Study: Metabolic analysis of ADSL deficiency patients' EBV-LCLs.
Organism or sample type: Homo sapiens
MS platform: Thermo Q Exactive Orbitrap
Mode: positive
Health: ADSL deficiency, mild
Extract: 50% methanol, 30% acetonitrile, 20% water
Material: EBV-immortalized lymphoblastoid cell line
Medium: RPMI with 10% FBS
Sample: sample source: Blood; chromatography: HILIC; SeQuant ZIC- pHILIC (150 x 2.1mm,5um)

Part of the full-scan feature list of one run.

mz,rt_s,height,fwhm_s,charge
406.203,264,1.2e5,21,-
204.131,266,6.4e5,20,-
204.092,266,4.7e5,11,-
205.120,266,4.4e5,15,-
204.139,266,3.4e5,13,-
145.050,266,2.6e5,19,-
204.147,266,1.9e5,15,-
328.160,266,1.2e5,20,-
296.051,266,9.9e4,13,-
297.988,266,9.8e4,11,-
123.040,266,9.5e4,8,-
204.110,267,5.3e5,14,-
204.042,267,3.3e5,11,-
118.072,267,2.7e5,6,-
204.205,267,2.2e5,13,-
85.029,267,1.5e5,8,-
209.069,267,1.0e5,11,-
85.027,268,2.5e5,15,-
432.280,268,1.9e5,10,-
168.066,268,1.4e5,23,-
89.071,268,1.2e5,23,-
232.017,268,1.2e5,13,-
200.201,268,9.6e4,9,-
520.332,268,8.4e4,43,-
118.081,269,7.7e5,8,-
204.095,269,5.4e5,8,-
205.121,269,3.7e5,8,-
204.107,269,3.2e5,13,-
204.156,269,3.2e5,6,-
119.083,269,3.0e5,9,-
118.097,269,2.8e5,18,-
224.186,269,1.5e5,8,-
164.067,269,1.4e5,10,-
172.133,269,1.1e5,13,-
87.044,269,1.1e5,14,-
190.090,269,1.0e5,30,-
132.065,269,9.5e4,14,-
176.092,271,1.5e5,8,-
89.060,271,9.6e4,6,-
214.117,271,8.8e4,27,-
118.050,272,2.9e5,15,-
118.120,272,2.7e5,9,-
80.049,272,1.9e5,72,-
206.046,272,1.1e5,9,-
338.160,272,8.6e4,23,-
189.073,272,8.3e4,20,-
214.253,272,7.3e4,14,-
172.152,272,7.2e4,21,-
95.060,273,5.0e5,183,-
251.123,273,2.2e5,23,-
130.086,275,5.6e5,33,-
186.113,275,3.6e5,16,-
188.201,275,3.2e5,25,-
98.984,275,3.1e5,9,-
129.066,275,2.7e5,40,-
184.064,275,2.6e5,13,-
139.050,275,1.9e5,10,-
210.170,275,1.8e5,22,-
115.075,275,1.7e5,11,-
170.081,275,1.5e5,90,-
235.165,275,1.3e5,8,-
151.087,275,1.2e5,10,-
156.042,275,1.1e5,5,-
190.957,275,1.1e5,22,-
338.143,275,1.0e5,11,-
140.071,275,9.5e4,42,-
199.180,275,9.2e4,6,-
288.192,276,1.3e5,16,-
296.150,276,1.1e5,20,-
540.447,276,9.7e4,24,-
118.074,277,5.6e5,10,-
118.100,277,4.8e5,6,-
118.051,277,4.0e5,13,-
118.102,277,2.3e5,8,-
282.030,277,1.4e5,24,-
132.143,277,1.4e5,16,-
126.091,277,1.2e5,10,-
229.118,277,1.1e5,10,-
387.153,277,1.1e5,13,-
315.158,278,2.3e5,73,-
152.047,278,1.9e5,102,-
132.088,278,1.7e5,10,-
118.065,278,1.4e5,14,-
275.258,278,1.0e5,11,-
227.139,278,9.0e4,15,-
118.099,280,6.9e5,15,-
216.058,280,4.5e5,22,-
118.075,280,3.7e5,15,-
460.099,280,2.8e5,16,-
118.095,280,2.5e5,19,-
176.066,280,2.4e5,19,-
514.312,280,1.8e5,15,-
176.139,280,1.8e5,11,-
434.312,280,1.7e5,10,-
760.583,280,1.6e5,14,1
512.416,280,1.2e5,18,-
786.597,280,1.1e5,11,-
283.175,280,1.1e5,6,-
138.091,280,9.5e4,18,-
166.107,281,7.3e5,16,-
140.068,281,7.3e5,16,-
370.234,281,5.2e5,16,-
118.079,281,4.5e5,6,-
273.167,281,3.1e5,6,-
133.099,281,2.9e5,18,-
215.125,281,2.8e5,8,-
120.102,281,2.4e5,14,-
147.076,281,1.7e5,33,-
215.103,281,1.4e5,14,-
223.169,281,1.1e5,5,-
155.081,281,1.0e5,8,-
81.045,282,8.8e5,98,-
137.046,282,7.7e5,14,-
291.070,282,7.5e5,14,1
213.123,282,6.5e5,95,-
118.123,282,3.3e5,5,-
269.088,282,3.2e5,15,-
98.984,282,2.6e5,9,-
132.097,283,4.4e5,14,-
458.103,283,3.2e5,20,-
307.044,283,2.5e5,13,-
111.055,283,2.2e5,92,-
276.196,283,1.9e5,86,-
332.096,283,1.3e5,11,-
329.142,283,1.0e5,9,-
446.168,283,8.4e4,11,-
132.117,285,2.5e5,5,-
343.190,285,2.1e5,19,-
132.086,285,2.0e5,15,-
132.089,285,9.3e4,11,-
118.053,285,8.6e4,11,-
212.077,285,8.4e4,24,-
149.071,285,8.0e4,95,-
212.063,285,7.2e4,15,-
139.050,286,6.7e5,9,-
228.084,286,1.1e5,77,-
257.074,286,7.9e4,9,-
205.082,287,4.0e5,30,-
162.112,287,1.4e5,68,-
164.092,287,1.1e5,29,-
258.109,287,9.9e4,13,-
241.144,287,7.6e4,8,-
98.984,288,2.3e5,6,-
188.055,288,1.3e5,30,-
227.064,288,1.0e5,27,-
212.087,290,2.0e5,52,-
102.055,291,1.5e5,30,-
146.027,292,1.2e5,8,-
234.015,294,1.6e5,11,-
148.043,294,1.6e5,16,-
214.127,294,9.9e4,56,-
167.095,294,9.9e4,11,-
194.022,294,8.6e4,15,-
168.113,294,8.6e4,10,-
153.091,294,7.6e4,102,-
117.091,294,7.4e4,5,-
194.129,294,7.3e4,41,-
174.076,295,8.0e4,75,-
98.984,296,2.7e5,5,-
157.061,296,2.0e5,34,-
338.161,296,8.2e4,70,-
269.111,296,7.3e4,77,-
104.053,297,3.9e5,20,-
155.054,297,3.3e5,17,-
270.181,297,1.9e5,75,-
119.016,297,1.2e5,23,-
134.035,297,1.1e5,19,-
184.133,299,8.1e4,22,-
228.098,300,1.0e5,25,-
98.060,300,7.2e4,5,-
117.139,301,4.3e5,17,-
261.160,301,8.8e4,6,-
172.110,301,8.1e4,37,-
210.113,301,7.4e4,53,-
79.029,305,7.7e4,44,-
171.120,305,7.4e4,22,-
223.129,306,3.4e5,18,-
252.997,306,2.6e5,288,-
332.005,306,1.4e5,87,-
206.140,306,1.4e5,72,-
117.066,306,1.0e5,75,-
138.055,308,2.7e5,28,-
218.114,308,9.8e4,25,-
130.065,308,8.8e4,35,-
168.102,308,7.4e4,65,-
166.111,308,7.2e4,20,-
186.113,309,3.4e5,23,-
101.060,309,1.7e5,15,-
229.141,309,1.3e5,16,-
309.204,309,1.1e5,19,-
112.076,309,1.0e5,59,-
110.071,309,9.1e4,67,-
167.095,309,8.1e4,63,-
215.023,309,7.8e4,68,-
112.039,309,7.7e4,61,-
332.999,310,1.8e5,77,-
102.068,310,1.2e5,42,-
212.033,310,1.0e5,61,-
214.117,310,8.4e4,25,-
340.882,310,8.2e4,34,-
